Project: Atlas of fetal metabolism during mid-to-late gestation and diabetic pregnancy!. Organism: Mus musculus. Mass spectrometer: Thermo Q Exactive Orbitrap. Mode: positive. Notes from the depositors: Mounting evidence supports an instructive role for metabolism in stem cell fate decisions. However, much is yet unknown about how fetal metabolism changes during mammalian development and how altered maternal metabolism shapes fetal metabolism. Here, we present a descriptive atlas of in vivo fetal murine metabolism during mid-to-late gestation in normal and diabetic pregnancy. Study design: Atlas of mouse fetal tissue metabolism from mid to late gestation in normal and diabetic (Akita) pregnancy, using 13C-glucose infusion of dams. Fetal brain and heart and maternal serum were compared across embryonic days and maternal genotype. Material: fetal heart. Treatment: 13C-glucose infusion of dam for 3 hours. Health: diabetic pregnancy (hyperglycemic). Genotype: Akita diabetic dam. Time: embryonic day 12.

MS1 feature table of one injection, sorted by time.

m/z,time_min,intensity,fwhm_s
950.7356,18.42,6.8e3,24
219.0986,18.42,6.1e3,30
128.0705,18.42,5.8e3,38
128.9705,18.48,5.4e4,31
128.9430,18.48,2.2e4,17
169.0031,18.48,2.1e4,31
128.9613,18.48,1.7e4,24
128.9650,18.48,1.4e4,14
143.9845,18.48,9.7e3,41
645.8109,18.48,8.5e3,28
215.0762,18.48,7.8e3,21
687.8016,18.48,7.3e3,25
123.1168,18.48,5.2e3,51
724.8146,18.54,2.2e4,14
808.7965,18.59,2.1e4,17
334.8729,18.66,8.8e4,21
396.8732,18.66,5.6e4,17
542.8556,18.66,5.3e4,21
356.8547,18.66,4.7e4,17
648.8194,18.66,3.4e4,14
418.8553,18.66,3.2e4,17
732.8010,18.66,3.0e4,17
564.8373,18.66,3.0e4,14
396.8472,18.66,2.7e4,14
480.8554,18.66,2.7e4,14
502.8372,18.66,2.6e4,14
816.7834,18.66,2.5e4,14
670.8012,18.66,2.1e4,14
462.8188,18.66,2.1e4,14
440.8375,18.66,2.0e4,14
626.8375,18.66,1.8e4,17
586.8194,18.66,1.8e4,14
710.8192,18.66,1.6e4,14
84.9117,18.66,1.5e4,28
252.8892,18.66,1.4e4,17
157.0858,18.66,5.6e3,21
250.8910,18.72,2.2e5,21
312.8910,18.72,1.2e5,21
290.8833,18.72,9.3e4,21
290.9092,18.72,5.3e4,24
